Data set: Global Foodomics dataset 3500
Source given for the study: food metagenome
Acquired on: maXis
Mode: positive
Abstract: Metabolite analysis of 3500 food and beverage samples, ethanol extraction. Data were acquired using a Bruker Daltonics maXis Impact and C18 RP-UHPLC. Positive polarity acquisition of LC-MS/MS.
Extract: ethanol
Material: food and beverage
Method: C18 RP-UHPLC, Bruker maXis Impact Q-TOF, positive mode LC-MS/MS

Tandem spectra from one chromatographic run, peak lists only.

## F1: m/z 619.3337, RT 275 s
| m/z | rel. int. |
|---|---|
| 120.081 | 19 |
| 217.134 | 9 |
| 219.149 | 25 |
| 227.103 | 9 |
| 247.145 | 12 |
| 289.943 | 8 |
| 326.171 | 8 |
| 331.954 | 11 |
| 351.960 | 9 |
| 393.971 | 23 |
| 413.978 | 12 |
| 415.973 | 15 |
| 455.987 | 19 |
| 475.994 | 18 |
| 477.989 | 35 |
| 540.006 | 100 |
| 541.008 | 8 |
| 558.017 | 35 |

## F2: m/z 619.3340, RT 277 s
| m/z | rel. int. |
|---|---|
| 120.080 | 5 |
| 219.148 | 7 |
| 247.145 | 4 |
| 289.945 | 6 |
| 331.954 | 11 |
| 351.960 | 8 |
| 353.957 | 5 |
| 393.970 | 19 |
| 395.968 | 5 |
| 413.977 | 12 |
| 415.973 | 14 |
| 455.988 | 18 |
| 457.985 | 7 |
| 475.995 | 22 |
| 477.990 | 38 |
| 540.007 | 100 |
| 541.008 | 8 |
| 558.016 | 29 |

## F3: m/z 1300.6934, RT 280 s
| m/z | rel. int. |
|---|---|
| 135.000 | 5 |
| 201.128 | 10 |
| 300.192 | 10 |
| 337.225 | 14 |
| 365.221 | 30 |
| 366.223 | 9 |
| 463.254 | 11 |
| 577.304 | 9 |
| 594.325 | 100 |
| 595.328 | 28 |
| 596.321 | 8 |
| 609.352 | 6 |
| 838.448 | 34 |
| 839.462 | 14 |
| 1001.512 | 8 |
| 1071.608 | 9 |
| 1072.597 | 7 |
| 1300.698 | 88 |

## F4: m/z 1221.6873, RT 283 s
| m/z | rel. int. |
|---|---|
| 296.198 | 16 |
| 342.181 | 4 |
| 395.268 | 8 |
| 455.266 | 9 |
| 492.316 | 7 |
| 583.325 | 19 |
| 584.328 | 7 |
| 736.441 | 4 |
| 827.431 | 79 |
| 828.433 | 35 |
| 829.432 | 9 |
| 849.526 | 11 |
| 850.528 | 6 |
| 926.496 | 5 |
| 977.581 | 19 |
| 978.578 | 14 |
| 979.583 | 3 |
| 1221.686 | 100 |

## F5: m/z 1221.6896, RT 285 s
| m/z | rel. int. |
|---|---|
| 197.128 | 5 |
| 296.196 | 17 |
| 342.183 | 7 |
| 395.269 | 15 |
| 455.270 | 7 |
| 492.316 | 13 |
| 583.326 | 15 |
| 584.330 | 8 |
| 736.452 | 4 |
| 827.431 | 71 |
| 828.427 | 32 |
| 829.433 | 11 |
| 849.522 | 7 |
| 850.538 | 4 |
| 926.510 | 5 |
| 977.578 | 26 |
| 978.593 | 9 |
| 1221.689 | 100 |

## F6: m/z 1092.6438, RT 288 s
| m/z | rel. int. |
|---|---|
| 197.129 | 16 |
| 296.196 | 22 |
| 395.266 | 7 |
| 455.271 | 13 |
| 456.265 | 6 |
| 492.319 | 12 |
| 583.323 | 11 |
| 584.339 | 6 |
| 644.011 | 7 |
| 698.387 | 94 |
| 699.390 | 53 |
| 700.395 | 14 |
| 797.442 | 6 |
| 849.529 | 12 |
| 977.586 | 21 |
| 978.590 | 12 |
| 979.586 | 5 |
| 1092.645 | 100 |

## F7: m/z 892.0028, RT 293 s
| m/z | rel. int. |
|---|---|
| 136.076 | 70 |
| 169.134 | 32 |
| 181.098 | 30 |
| 183.150 | 32 |
| 197.129 | 30 |
| 211.145 | 21 |
| 275.105 | 26 |
| 280.163 | 14 |
| 292.130 | 100 |
| 293.130 | 19 |
| 342.239 | 47 |
| 421.170 | 66 |
| 422.176 | 20 |
| 617.293 | 19 |
| 681.417 | 19 |
| 730.377 | 23 |
| 826.466 | 18 |
| 892.005 | 60 |

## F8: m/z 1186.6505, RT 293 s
| m/z | rel. int. |
|---|---|
| 201.120 | 7 |
| 300.192 | 10 |
| 301.194 | 7 |
| 337.222 | 15 |
| 365.219 | 31 |
| 366.221 | 11 |
| 399.209 | 7 |
| 463.254 | 7 |
| 480.281 | 100 |
| 481.285 | 35 |
| 560.312 | 6 |
| 609.338 | 14 |
| 707.372 | 8 |
| 724.401 | 31 |
| 725.404 | 25 |
| 887.454 | 8 |
| 1071.590 | 8 |
| 1186.654 | 57 |

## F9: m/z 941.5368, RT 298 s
| m/z | rel. int. |
|---|---|
| 136.076 | 61 |
| 169.133 | 23 |
| 181.098 | 42 |
| 183.150 | 16 |
| 197.128 | 29 |
| 211.144 | 22 |
| 231.170 | 30 |
| 275.105 | 17 |
| 292.130 | 100 |
| 293.131 | 18 |
| 421.172 | 85 |
| 441.308 | 33 |
| 617.293 | 19 |
| 730.376 | 25 |
| 730.952 | 15 |
| 731.459 | 16 |
| 825.953 | 18 |
| 941.537 | 76 |

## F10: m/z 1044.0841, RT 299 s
| m/z | rel. int. |
|---|---|
| 245.113 | 100 |
| 246.116 | 10 |
| 342.182 | 8 |
| 355.160 | 8 |
| 373.173 | 6 |
| 455.267 | 9 |
| 472.293 | 4 |
| 555.335 | 4 |
| 583.325 | 32 |
| 584.328 | 12 |
| 638.352 | 6 |
| 827.430 | 39 |
| 828.432 | 20 |
| 829.434 | 6 |
| 865.475 | 7 |
| 926.500 | 4 |
| 1032.606 | 9 |
| 1033.611 | 6 |

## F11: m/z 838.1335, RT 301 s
| m/z | rel. int. |
|---|---|
| 70.066 | 8 |
| 226.120 | 9 |
| 245.113 | 100 |
| 246.116 | 17 |
| 340.162 | 16 |
| 342.181 | 9 |
| 453.243 | 18 |
| 455.264 | 16 |
| 472.291 | 10 |
| 537.302 | 6 |
| 583.322 | 48 |
| 584.327 | 12 |
| 635.352 | 6 |
| 638.352 | 14 |
| 653.364 | 19 |
| 654.366 | 8 |
| 827.430 | 17 |
| 828.431 | 7 |

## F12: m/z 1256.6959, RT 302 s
| m/z | rel. int. |
|---|---|
| 245.113 | 73 |
| 246.117 | 12 |
| 355.163 | 11 |
| 373.170 | 12 |
| 453.245 | 17 |
| 455.264 | 17 |
| 583.325 | 46 |
| 584.332 | 11 |
| 635.352 | 14 |
| 636.341 | 10 |
| 638.350 | 9 |
| 653.360 | 44 |
| 654.363 | 15 |
| 827.428 | 100 |
| 828.433 | 47 |
| 829.441 | 10 |
| 1032.602 | 11 |
| 1033.615 | 8 |

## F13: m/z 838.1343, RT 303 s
| m/z | rel. int. |
|---|---|
| 70.066 | 11 |
| 226.119 | 8 |
| 245.114 | 100 |
| 246.116 | 15 |
| 296.197 | 7 |
| 340.163 | 14 |
| 342.182 | 13 |
| 355.160 | 6 |
| 453.246 | 12 |
| 455.261 | 14 |
| 583.324 | 31 |
| 584.327 | 13 |
| 635.352 | 6 |
| 638.347 | 12 |
| 653.361 | 14 |
| 654.363 | 7 |
| 827.437 | 14 |
| 828.431 | 9 |

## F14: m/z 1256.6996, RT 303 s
| m/z | rel. int. |
|---|---|
| 226.117 | 9 |
| 245.112 | 65 |
| 355.161 | 11 |
| 453.248 | 15 |
| 455.271 | 10 |
| 583.324 | 52 |
| 584.334 | 18 |
| 585.327 | 13 |
| 635.358 | 12 |
| 638.345 | 13 |
| 653.362 | 54 |
| 654.365 | 15 |
| 827.429 | 100 |
| 828.434 | 45 |
| 829.434 | 12 |
| 926.497 | 12 |
| 1032.617 | 12 |
| 1033.622 | 12 |

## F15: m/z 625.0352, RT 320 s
| m/z | rel. int. |
|---|---|
| 393.971 | 2 |
| 455.987 | 3 |
| 475.994 | 2 |
| 477.990 | 4 |
| 540.006 | 12 |
| 558.017 | 4 |
| 622.029 | 100 |
| 623.032 | 18 |

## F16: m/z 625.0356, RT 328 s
| m/z | rel. int. |
|---|---|
| 393.972 | 2 |
| 455.987 | 2 |
| 475.994 | 3 |
| 477.990 | 4 |
| 540.007 | 13 |
| 558.016 | 4 |
| 622.029 | 100 |
| 623.032 | 18 |

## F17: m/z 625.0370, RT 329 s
| m/z | rel. int. |
|---|---|
| 393.971 | 3 |
| 455.988 | 2 |
| 475.994 | 3 |
| 477.988 | 4 |
| 540.005 | 11 |
| 558.016 | 4 |
| 622.029 | 100 |
| 623.031 | 17 |

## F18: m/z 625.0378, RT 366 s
| m/z | rel. int. |
|---|---|
| 393.971 | 3 |
| 455.988 | 2 |
| 475.994 | 2 |
| 477.990 | 4 |
| 540.006 | 11 |
| 558.016 | 4 |
| 622.029 | 100 |
| 623.032 | 18 |

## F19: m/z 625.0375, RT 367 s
| m/z | rel. int. |
|---|---|
| 393.972 | 2 |
| 455.988 | 2 |
| 475.995 | 2 |
| 477.989 | 4 |
| 540.006 | 11 |
| 558.017 | 3 |
| 622.029 | 100 |
| 623.032 | 17 |

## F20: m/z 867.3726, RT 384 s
| m/z | rel. int. |
|---|---|
| 437.192 | 5 |
| 453.169 | 100 |
| 454.170 | 35 |
| 455.174 | 12 |

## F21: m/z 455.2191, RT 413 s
| m/z | rel. int. |
|---|---|
| 124.937 | 8 |
| 142.948 | 5 |
| 257.249 | 13 |
| 275.260 | 5 |
| 282.281 | 6 |
| 313.274 | 100 |
| 314.276 | 24 |
| 437.205 | 5 |
| 453.206 | 6 |
| 455.213 | 8 |

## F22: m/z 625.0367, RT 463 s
| m/z | rel. int. |
|---|---|
| 393.971 | 3 |
| 455.988 | 2 |
| 475.995 | 3 |
| 477.991 | 5 |
| 540.006 | 11 |
| 558.016 | 4 |
| 622.029 | 100 |
| 623.032 | 17 |

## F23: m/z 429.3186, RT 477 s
| m/z | rel. int. |
|---|---|
| 311.291 | 14 |
| 312.300 | 3 |
| 429.318 | 100 |

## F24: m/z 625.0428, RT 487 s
| m/z | rel. int. |
|---|---|
| 393.972 | 3 |
| 455.987 | 2 |
| 475.994 | 3 |
| 477.989 | 5 |
| 540.006 | 11 |
| 558.018 | 4 |
| 622.029 | 100 |
| 623.032 | 17 |

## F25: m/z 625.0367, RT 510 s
| m/z | rel. int. |
|---|---|
| 393.971 | 3 |
| 455.987 | 2 |
| 475.994 | 2 |
| 477.989 | 4 |
| 540.006 | 11 |
| 558.016 | 4 |
| 622.029 | 100 |
| 623.032 | 17 |

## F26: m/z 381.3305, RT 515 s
| m/z | rel. int. |
|---|---|
| 111.038 | 14 |
| 129.047 | 18 |
| 145.042 | 15 |
| 181.086 | 5 |
| 347.293 | 5 |
| 363.320 | 13 |
| 364.317 | 7 |
| 381.330 | 100 |

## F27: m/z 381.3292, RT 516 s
| m/z | rel. int. |
|---|---|
| 111.039 | 9 |
| 113.015 | 6 |
| 127.033 | 7 |
| 129.048 | 38 |
| 145.044 | 9 |
| 363.324 | 11 |
| 364.320 | 8 |
| 381.331 | 100 |

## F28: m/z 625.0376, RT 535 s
| m/z | rel. int. |
|---|---|
| 393.971 | 2 |
| 475.995 | 2 |
| 477.990 | 4 |
| 540.006 | 11 |
| 558.017 | 4 |
| 622.029 | 100 |
| 623.032 | 17 |

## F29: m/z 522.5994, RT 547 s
| m/z | rel. int. |
|---|---|
| 184.071 | 7 |
| 522.596 | 100 |

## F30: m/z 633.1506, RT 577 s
| m/z | rel. int. |
|---|---|
| 181.085 | 1 |
| 223.062 | 2 |
| 224.065 | 1 |
| 225.052 | 1 |
| 268.992 | 1 |
| 285.012 | 1 |
| 299.063 | 2 |
| 300.062 | 1 |
| 301.060 | 3 |
| 343.011 | 1 |
| 355.073 | 2 |
| 356.071 | 2 |
| 357.069 | 5 |
| 358.069 | 2 |
| 359.030 | 1 |
| 361.033 | 2 |
| 373.097 | 1 |
| 633.150 | 100 |

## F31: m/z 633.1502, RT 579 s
| m/z | rel. int. |
|---|---|
| 73.047 | 5 |
| 123.039 | 5 |
| 281.049 | 5 |
| 355.074 | 7 |
| 358.073 | 7 |
| 631.429 | 5 |
| 633.148 | 100 |

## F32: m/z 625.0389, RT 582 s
| m/z | rel. int. |
|---|---|
| 393.973 | 2 |
| 475.994 | 2 |
| 477.989 | 4 |
| 540.006 | 12 |
| 558.018 | 4 |
| 622.029 | 100 |
| 623.032 | 17 |

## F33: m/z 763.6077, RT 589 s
| m/z | rel. int. |
|---|---|
| 184.074 | 36 |
| 185.075 | 2 |
| 393.298 | 100 |
| 394.303 | 28 |
| 395.304 | 5 |
| 625.521 | 2 |
| 760.575 | 3 |
| 761.585 | 2 |

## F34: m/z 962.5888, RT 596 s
| m/z | rel. int. |
|---|---|
| 681.344 | 8 |
| 682.307 | 1 |
| 682.353 | 2 |
| 683.364 | 7 |
| 684.360 | 3 |
| 685.378 | 1 |
| 736.525 | 1 |
| 799.538 | 2 |
| 962.589 | 100 |

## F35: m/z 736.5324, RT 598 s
| m/z | rel. int. |
|---|---|
| 120.968 | 4 |
| 164.010 | 3 |
| 184.073 | 2 |
| 277.178 | 3 |
| 593.454 | 8 |
| 687.640 | 4 |
| 692.438 | 3 |
| 733.550 | 3 |
| 734.471 | 7 |
| 736.532 | 100 |

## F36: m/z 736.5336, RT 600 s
| m/z | rel. int. |
|---|---|
| 120.966 | 1 |
| 164.009 | 1 |
| 184.073 | 1 |
| 482.310 | 1 |
| 593.453 | 1 |
| 734.466 | 1 |
| 736.533 | 100 |

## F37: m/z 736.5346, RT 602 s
| m/z | rel. int. |
|---|---|
| 184.077 | 1 |
| 277.171 | 1 |
| 320.261 | 1 |
| 482.304 | 2 |
| 556.485 | 1 |
| 571.462 | 1 |
| 589.453 | 1 |
| 593.447 | 1 |
| 736.534 | 100 |

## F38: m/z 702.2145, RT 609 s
| m/z | rel. int. |
|---|---|
| 184.072 | 42 |
| 223.064 | 40 |
| 225.046 | 17 |
| 237.111 | 18 |
| 285.011 | 30 |
| 299.061 | 24 |
| 337.270 | 22 |
| 355.071 | 100 |
| 356.073 | 36 |
| 357.074 | 22 |
| 359.027 | 34 |
| 361.020 | 16 |
| 371.109 | 16 |
| 372.100 | 17 |
| 429.086 | 33 |
| 430.097 | 19 |
| 602.520 | 17 |
| 605.488 | 17 |

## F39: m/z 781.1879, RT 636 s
| m/z | rel. int. |
|---|---|
| 184.073 | 8 |
| 223.064 | 3 |
| 225.064 | 2 |
| 281.053 | 3 |
| 285.012 | 2 |
| 299.062 | 4 |
| 300.062 | 3 |
| 355.071 | 10 |
| 356.071 | 8 |
| 357.068 | 7 |
| 358.068 | 2 |
| 359.029 | 4 |
| 361.025 | 2 |
| 371.099 | 3 |
| 372.102 | 3 |
| 373.099 | 3 |
| 431.086 | 2 |
| 781.188 | 100 |

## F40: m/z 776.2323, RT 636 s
| m/z | rel. int. |
|---|---|
| 223.064 | 19 |
| 281.053 | 16 |
| 285.010 | 14 |
| 297.085 | 10 |
| 299.062 | 31 |
| 300.066 | 9 |
| 341.019 | 12 |
| 355.071 | 100 |
| 356.069 | 32 |
| 357.069 | 20 |
| 359.028 | 26 |
| 360.031 | 9 |
| 371.099 | 24 |
| 372.104 | 14 |
| 373.094 | 8 |
| 429.089 | 21 |
| 430.090 | 10 |
| 445.121 | 10 |

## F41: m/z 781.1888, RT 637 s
| m/z | rel. int. |
|---|---|
| 73.047 | 3 |
| 184.073 | 31 |
| 185.078 | 4 |
| 223.065 | 12 |
| 225.058 | 4 |
| 281.054 | 4 |
| 285.012 | 3 |
| 341.020 | 5 |
| 342.019 | 3 |
| 355.073 | 7 |
| 356.070 | 7 |
| 357.070 | 11 |
| 359.023 | 6 |
| 360.036 | 3 |
| 361.027 | 6 |
| 373.096 | 3 |
| 431.082 | 4 |
| 781.189 | 100 |

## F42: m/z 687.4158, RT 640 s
| m/z | rel. int. |
|---|---|
| 90.979 | 4 |
| 153.053 | 4 |
| 181.082 | 4 |
| 193.086 | 4 |
| 311.142 | 4 |
| 547.469 | 7 |
| 684.407 | 4 |
| 685.433 | 29 |
| 685.560 | 5 |
| 687.417 | 100 |

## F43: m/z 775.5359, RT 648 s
| m/z | rel. int. |
|---|---|
| 137.057 | 5 |
| 197.080 | 5 |
| 223.063 | 7 |
| 285.012 | 10 |
| 299.070 | 5 |
| 309.129 | 6 |
| 355.072 | 11 |
| 356.068 | 5 |
| 359.024 | 6 |
| 495.291 | 18 |
| 496.294 | 7 |
| 521.307 | 10 |
| 773.529 | 6 |
| 775.535 | 100 |

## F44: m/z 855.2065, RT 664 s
| m/z | rel. int. |
|---|---|
| 223.064 | 10 |
| 281.051 | 5 |
| 285.011 | 7 |
| 299.062 | 7 |
| 300.062 | 5 |
| 355.071 | 26 |
| 356.070 | 18 |
| 357.069 | 19 |
| 358.067 | 6 |
| 359.028 | 11 |
| 360.030 | 6 |
| 361.030 | 5 |
| 371.103 | 10 |
| 372.102 | 8 |
| 373.100 | 7 |
| 429.088 | 7 |
| 430.088 | 7 |
| 855.208 | 100 |

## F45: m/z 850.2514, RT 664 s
| m/z | rel. int. |
|---|---|
| 149.047 | 7 |
| 223.065 | 21 |
| 281.054 | 12 |
| 285.011 | 16 |
| 297.086 | 10 |
| 299.062 | 23 |
| 300.064 | 8 |
| 341.018 | 12 |
| 355.070 | 100 |
| 356.073 | 43 |
| 357.069 | 17 |
| 359.029 | 29 |
| 360.028 | 11 |
| 371.102 | 39 |
| 372.106 | 11 |
| 429.090 | 31 |
| 430.090 | 12 |
| 445.121 | 11 |

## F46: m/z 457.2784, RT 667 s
| m/z | rel. int. |
|---|---|
| 123.042 | 10 |
| 123.083 | 4 |
| 165.054 | 5 |
| 179.066 | 7 |
| 182.085 | 5 |
| 187.040 | 5 |
| 197.079 | 9 |
| 209.076 | 5 |
| 209.117 | 4 |
| 221.114 | 5 |
| 223.093 | 5 |
| 237.114 | 7 |
| 255.119 | 5 |
| 323.137 | 4 |
| 455.339 | 7 |
| 457.278 | 100 |

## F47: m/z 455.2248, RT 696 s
| m/z | rel. int. |
|---|---|
| 80.948 | 33 |
| 123.042 | 28 |
| 177.089 | 24 |
| 179.104 | 31 |
| 181.087 | 47 |
| 191.065 | 29 |
| 193.087 | 35 |
| 209.078 | 100 |
| 211.095 | 25 |
| 223.093 | 27 |
| 235.127 | 32 |
| 237.111 | 27 |
| 238.113 | 28 |
| 267.120 | 28 |
| 325.161 | 36 |
| 453.240 | 28 |
| 453.283 | 26 |
| 455.230 | 51 |

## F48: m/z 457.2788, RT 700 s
| m/z | rel. int. |
|---|---|
| 123.041 | 9 |
| 179.104 | 4 |
| 210.082 | 5 |
| 235.130 | 4 |
| 237.111 | 5 |
| 251.126 | 5 |
| 267.121 | 4 |
| 293.175 | 4 |
| 313.165 | 6 |
| 367.205 | 4 |
| 455.182 | 4 |
| 455.233 | 4 |
| 455.259 | 6 |
| 455.333 | 7 |
| 457.279 | 100 |

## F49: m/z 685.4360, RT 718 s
| m/z | rel. int. |
|---|---|
| 685.436 | 100 |

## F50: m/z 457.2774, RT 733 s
| m/z | rel. int. |
|---|---|
| 123.043 | 12 |
| 137.057 | 4 |
| 165.052 | 3 |
| 173.079 | 3 |
| 181.083 | 8 |
| 193.079 | 3 |
| 193.126 | 3 |
| 197.078 | 6 |
| 209.076 | 5 |
| 223.090 | 3 |
| 237.112 | 3 |
| 251.125 | 3 |
| 255.126 | 4 |
| 279.121 | 4 |
| 323.147 | 6 |
| 455.330 | 5 |
| 457.276 | 100 |

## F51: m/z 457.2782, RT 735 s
| m/z | rel. int. |
|---|---|
| 64.980 | 3 |
| 123.040 | 12 |
| 181.082 | 3 |
| 223.095 | 3 |
| 253.163 | 3 |
| 255.124 | 4 |
| 267.119 | 3 |
| 323.149 | 3 |
| 455.260 | 5 |
| 455.327 | 4 |
| 457.278 | 100 |

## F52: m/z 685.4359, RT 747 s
| m/z | rel. int. |
|---|---|
| 90.976 | 4 |
| 121.063 | 2 |
| 123.042 | 6 |
| 158.965 | 3 |
| 181.083 | 6 |
| 193.083 | 4 |
| 195.100 | 4 |
| 197.079 | 4 |
| 209.082 | 4 |
| 237.110 | 3 |
| 253.108 | 4 |
| 255.124 | 3 |
| 265.136 | 3 |
| 295.150 | 5 |
| 683.437 | 9 |
| 683.553 | 4 |
| 683.629 | 6 |
| 685.434 | 100 |

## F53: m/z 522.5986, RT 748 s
| m/z | rel. int. |
|---|---|
| 123.046 | 5 |
| 137.057 | 4 |
| 181.083 | 4 |
| 221.114 | 4 |
| 235.128 | 7 |
| 237.112 | 5 |
| 251.126 | 5 |
| 253.103 | 3 |
| 255.119 | 3 |
| 267.121 | 3 |
| 270.312 | 4 |
| 295.153 | 4 |
| 298.349 | 4 |
| 335.177 | 3 |
| 351.180 | 3 |
| 389.224 | 3 |
| 519.364 | 4 |
| 522.599 | 100 |

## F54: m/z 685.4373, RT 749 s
| m/z | rel. int. |
|---|---|
| 123.042 | 6 |
| 137.057 | 3 |
| 179.107 | 3 |
| 181.083 | 4 |
| 195.098 | 4 |
| 209.081 | 5 |
| 217.102 | 4 |
| 253.102 | 4 |
| 267.118 | 3 |
| 295.145 | 4 |
| 307.142 | 3 |
| 309.129 | 3 |
| 311.145 | 7 |
| 329.154 | 4 |
| 683.357 | 3 |
| 683.432 | 9 |
| 683.604 | 5 |
| 685.435 | 100 |

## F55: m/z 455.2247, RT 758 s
| m/z | rel. int. |
|---|---|
| 121.061 | 46 |
| 123.040 | 100 |
| 165.052 | 47 |
| 181.082 | 29 |
| 195.061 | 29 |
| 209.078 | 75 |
| 223.098 | 42 |
| 235.128 | 35 |
| 237.116 | 51 |
| 238.117 | 28 |
| 253.137 | 29 |
| 267.118 | 30 |
| 283.123 | 33 |
| 323.150 | 33 |
| 325.165 | 38 |
| 453.204 | 38 |
| 453.244 | 44 |
| 455.223 | 44 |

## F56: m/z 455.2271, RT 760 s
| m/z | rel. int. |
|---|---|
| 123.043 | 78 |
| 137.058 | 87 |
| 163.074 | 61 |
| 181.083 | 49 |
| 193.084 | 64 |
| 195.102 | 66 |
| 209.079 | 60 |
| 223.097 | 68 |
| 235.133 | 68 |
| 237.115 | 94 |
| 241.104 | 47 |
| 251.090 | 41 |
| 251.130 | 40 |
| 267.124 | 49 |
| 325.165 | 45 |
| 381.185 | 40 |
| 453.215 | 100 |
| 455.225 | 88 |

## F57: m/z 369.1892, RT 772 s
| m/z | rel. int. |
|---|---|
| 121.064 | 32 |
| 123.041 | 72 |
| 137.057 | 53 |
| 179.068 | 32 |
| 179.102 | 25 |
| 181.083 | 97 |
| 195.102 | 32 |
| 209.080 | 35 |
| 223.097 | 34 |
| 237.110 | 100 |
| 309.166 | 32 |
| 310.181 | 29 |
| 311.134 | 29 |
| 367.169 | 92 |
| 367.207 | 53 |
| 369.192 | 32 |

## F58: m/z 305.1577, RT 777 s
| m/z | rel. int. |
|---|---|
| 167.991 | 7 |
| 259.125 | 5 |
| 303.138 | 20 |
| 305.157 | 100 |

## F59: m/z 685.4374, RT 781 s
| m/z | rel. int. |
|---|---|
| 123.042 | 7 |
| 183.066 | 5 |
| 197.082 | 8 |
| 217.107 | 5 |
| 226.953 | 6 |
| 235.094 | 5 |
| 237.106 | 8 |
| 251.128 | 5 |
| 267.118 | 5 |
| 277.141 | 6 |
| 617.512 | 5 |
| 682.379 | 5 |
| 683.367 | 5 |
| 683.434 | 9 |
| 685.436 | 100 |

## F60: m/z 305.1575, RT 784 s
| m/z | rel. int. |
|---|---|
| 167.994 | 2 |
| 303.141 | 13 |
| 305.157 | 100 |
